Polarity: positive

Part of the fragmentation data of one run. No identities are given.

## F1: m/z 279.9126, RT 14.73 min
121.030	98
121.038	74
149.004	33
149.024	999
150.028	87
154.078	54
167.022	33
167.032	41
190.056	33
219.060	86

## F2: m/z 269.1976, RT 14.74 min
128.066	160
155.086	163
171.080	457
197.094	244
198.105	172
213.130	999
214.131	210
241.981	172
247.968	188
269.199	307

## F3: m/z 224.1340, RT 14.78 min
91.054	523
92.059	351
93.072	365
121.064	558
155.977	358
165.055	648
177.956	882
178.960	572
179.965	365
224.131	999

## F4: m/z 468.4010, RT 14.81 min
89.059	61
133.083	161
133.094	61
177.111	103
239.154	70
283.175	999
283.197	116
284.182	83
349.828	52
445.820	54

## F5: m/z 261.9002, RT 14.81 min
132.980	487
148.962	819
159.949	512
182.061	512
188.987	487
209.901	999
225.911	794
237.896	653
239.081	551
256.891	845

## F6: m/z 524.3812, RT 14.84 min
125.001	282
184.074	885
270.313	173
271.323	178
495.836	285
496.841	297
509.396	353
509.414	266
522.601	999
522.654	223

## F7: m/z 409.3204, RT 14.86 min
97.102	598
185.140	634
195.125	999
256.179	865
267.173	669
283.169	874
336.207	839
382.316	749
391.301	865
392.302	589

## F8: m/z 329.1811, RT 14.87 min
163.075	215
203.125	204
205.098	215
217.116	182
250.910	199
259.089	999
281.904	353
282.900	298
308.903	259
327.232	640

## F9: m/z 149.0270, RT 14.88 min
84.043	96
93.033	82
94.037	86
111.047	118
119.963	125
121.028	999
123.964	796
124.970	89
146.997	103
149.023	657

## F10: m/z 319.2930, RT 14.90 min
89.059	974
133.087	531
151.096	999
158.097	194
193.086	225
211.214	194
226.889	212
261.111	200
267.098	312
303.246	212

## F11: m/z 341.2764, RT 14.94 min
104.080	661
121.069	542
161.100	593
165.981	593
169.038	525
265.151	542
301.202	609
305.131	609
339.176	999
339.287	643

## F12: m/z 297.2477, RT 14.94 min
81.074	302
107.046	210
121.114	289
131.081	256
155.109	217
221.268	263
229.146	999
230.147	381
259.915	223
276.937	230

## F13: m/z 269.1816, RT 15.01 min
91.051	685
131.084	494
133.100	472
149.133	999
165.067	359
211.220	449
225.168	370
227.086	404
249.068	359
267.109	382

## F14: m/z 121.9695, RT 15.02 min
95.059	999
106.065	605

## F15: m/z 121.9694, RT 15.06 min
80.939	521
107.075	804
108.080	608
114.081	152
121.968	999

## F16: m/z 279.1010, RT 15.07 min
95.002	43
121.029	108
133.021	40
149.024	999
150.026	71
167.026	43
167.036	54
173.054	71
201.045	98
219.058	295

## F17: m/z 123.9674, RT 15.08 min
95.061	250
96.042	191
96.054	241
107.060	208
121.970	316
122.096	999
123.966	266

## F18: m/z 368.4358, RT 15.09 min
85.103	524
101.080	508
129.055	573
152.035	508
201.132	508
227.127	999
297.217	524
327.109	541
348.892	524
349.195	573

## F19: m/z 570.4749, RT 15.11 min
89.058	143
133.087	116
177.112	199
264.270	58
371.229	999
371.275	94
372.225	212
553.432	128
554.434	52
554.508	68

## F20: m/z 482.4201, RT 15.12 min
89.062	102
131.069	28
133.085	187
177.113	159
239.147	38
283.175	999
284.181	87
306.271	33
465.382	113
466.385	27

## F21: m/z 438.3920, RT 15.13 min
89.060	56
133.085	178
134.089	27
177.113	111
195.125	24
239.150	999
239.181	23
240.152	107
421.354	75

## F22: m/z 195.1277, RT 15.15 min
89.040	91
105.046	50
106.074	35
107.050	406
110.056	38
135.044	999
135.098	44
160.078	45
176.112	45
195.124	126

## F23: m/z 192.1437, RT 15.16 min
89.036	471
91.055	200
95.048	192
105.070	999
105.081	211
106.072	245
107.049	528
121.964	317
133.064	633
135.043	682

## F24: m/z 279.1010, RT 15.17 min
149.023	999
153.075	95
154.079	97
171.039	119
173.055	85
190.052	106
201.048	92
219.057	461
219.070	110
220.064	94

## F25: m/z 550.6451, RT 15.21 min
88.046	63
177.101	63
190.902	76
199.089	91
199.142	73
296.339	131
298.350	999
299.350	134
531.347	129
548.364	155

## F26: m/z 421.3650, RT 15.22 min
127.113	694
149.025	999
149.036	305
150.023	329
239.152	616
351.050	335
403.084	431
419.196	293
419.236	323
419.269	227

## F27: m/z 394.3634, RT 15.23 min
89.062	48
132.107	51
133.084	177
149.026	78
151.100	39
177.113	110
195.124	999
196.133	42
375.315	50
377.331	42

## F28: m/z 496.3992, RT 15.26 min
95.085	273
161.082	319
177.113	412
199.132	439
283.176	559
301.276	388
311.177	264
451.360	999
494.568	412
496.402	671

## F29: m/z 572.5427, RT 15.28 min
252.267	112
264.280	362
282.281	999
300.295	189
327.207	141
536.503	162
554.518	819
554.567	162
555.519	195
570.467	287

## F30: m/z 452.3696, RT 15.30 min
89.058	124
133.086	144
177.109	220
199.133	136
205.110	126
239.149	724
317.204	164
407.335	999
408.336	116
452.364	154

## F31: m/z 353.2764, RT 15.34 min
79.068	128
89.059	156
103.077	999
105.079	156
119.071	152
123.120	124
177.127	124
296.307	148
335.285	200
353.277	428

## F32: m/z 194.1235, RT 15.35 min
89.040	122
95.050	80
106.039	82
107.050	477
107.062	135
133.067	233
135.044	999
136.059	89
176.075	89
192.135	104

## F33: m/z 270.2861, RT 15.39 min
110.110	53
113.136	53
140.046	56
148.974	53
158.155	999
158.171	142
196.967	97
221.893	53
241.983	59
250.987	68

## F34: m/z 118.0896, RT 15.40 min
86.097	999
87.066	177

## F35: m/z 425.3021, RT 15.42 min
87.045	320
117.070	320
149.021	631
177.107	546
190.077	330
194.075	509
279.130	330
281.282	622
356.932	339
407.342	999

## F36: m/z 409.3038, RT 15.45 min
89.061	93
133.089	184
151.099	60
177.112	75
195.123	999
196.127	90
196.139	48
393.337	51
407.279	51
409.298	281

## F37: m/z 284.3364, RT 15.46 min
85.065	547
105.069	528
156.063	584
163.147	791
171.084	641
172.171	641
187.146	565
234.968	697
251.910	999
282.125	810

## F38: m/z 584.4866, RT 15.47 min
89.061	80
136.060	69
283.170	71
284.313	86
313.280	68
343.126	104
371.231	999
372.236	202
567.562	72
584.483	172

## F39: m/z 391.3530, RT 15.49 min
123.115	60
133.084	105
149.024	999
150.029	152
184.218	60
195.123	283
224.126	66
263.227	59
283.240	59
388.395	60

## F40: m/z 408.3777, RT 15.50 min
89.059	166
133.087	145
177.113	58
195.124	999
196.117	24
196.127	92
250.176	44

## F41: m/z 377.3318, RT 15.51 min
102.943	240
135.116	240
195.127	413
279.096	999
327.042	333
327.046	559
327.055	433
334.245	326
375.235	266
375.252	420

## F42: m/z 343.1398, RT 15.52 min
111.120	402
137.136	378
152.062	402
195.039	378
240.234	511
256.052	414
301.073	426
313.037	560
327.057	999
341.316	414

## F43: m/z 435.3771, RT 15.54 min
165.020	185
193.013	999
194.013	137
194.051	85
211.022	414
239.155	139
305.138	522
323.149	247
346.170	86
347.161	90

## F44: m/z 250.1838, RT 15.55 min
98.063	438
105.054	289
121.063	239
177.148	314
179.060	264
191.070	272
196.952	388
196.968	999
207.027	272
241.986	966

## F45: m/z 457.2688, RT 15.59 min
91.055	428
100.073	220
207.135	238
240.159	303
315.173	303
343.129	279
345.136	511
423.134	999
424.133	351
441.135	422

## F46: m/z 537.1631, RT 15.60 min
167.055	429
223.065	559
225.040	347
299.071	684
300.065	516
327.203	999
355.074	391
356.068	315
371.160	320
479.251	375

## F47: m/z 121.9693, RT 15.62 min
74.092	87
92.050	434
94.065	492
95.063	565
96.044	463
105.033	362
121.967	999

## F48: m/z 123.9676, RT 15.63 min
79.068	153
80.952	193
83.064	226
95.050	266
95.061	427
121.966	370
122.096	999
122.120	161
123.966	459

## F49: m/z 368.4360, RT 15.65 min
91.054	761
95.052	737
121.060	714
165.085	856
227.125	714
294.142	714
342.267	737
349.329	785
350.186	737
366.271	999

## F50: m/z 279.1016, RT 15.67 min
95.004	79
121.030	140
121.043	110
126.052	67
149.024	999
173.055	117
183.038	182
191.068	91
219.059	671
220.066	60

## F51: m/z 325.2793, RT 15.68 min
79.053	737
87.040	904
92.059	880
105.071	785
193.006	737
208.086	737
221.146	761
268.981	737
279.168	999
288.091	904

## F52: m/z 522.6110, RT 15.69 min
177.057	999
270.314	843
298.353	716
299.354	280
321.822	220
337.278	273
399.795	337
493.844	202
495.835	946
496.838	241

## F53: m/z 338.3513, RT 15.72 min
97.101	837
125.131	573
133.087	852
141.134	529
144.141	602
153.125	690
167.147	852
177.165	823
205.191	999
303.316	558

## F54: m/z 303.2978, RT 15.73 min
91.055	146
96.925	111
97.104	104
113.059	999
113.070	389
137.045	111
165.024	101
193.011	187
285.227	118
301.137	125

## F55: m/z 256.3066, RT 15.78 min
97.107	56
144.173	121
144.191	95
145.193	57
161.065	53
177.982	50
188.023	53
213.060	50
219.891	50
256.303	999

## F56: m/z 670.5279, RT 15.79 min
89.060	81
229.141	21
283.213	28
283.262	999
284.268	279
325.083	24
325.274	26
653.490	131
654.479	39

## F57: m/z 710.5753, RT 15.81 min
117.091	596
156.042	509
157.120	634
234.171	644
259.245	586
276.271	865
277.280	461
302.982	461
530.489	999
710.580	970

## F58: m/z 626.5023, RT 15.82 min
282.275	112
283.264	999
283.287	214
283.295	165
284.262	396
310.311	99
609.439	100
609.470	117
610.462	146
610.591	125

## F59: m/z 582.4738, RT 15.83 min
283.264	999
283.287	142
284.265	251
284.285	58
371.221	35
565.433	31
565.455	48
566.430	39
566.518	41
566.546	36

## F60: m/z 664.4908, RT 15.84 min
87.044	523
108.088	518
117.091	298
117.102	288
157.122	267
195.150	413
203.123	596
319.215	324
372.254	220
664.494	999
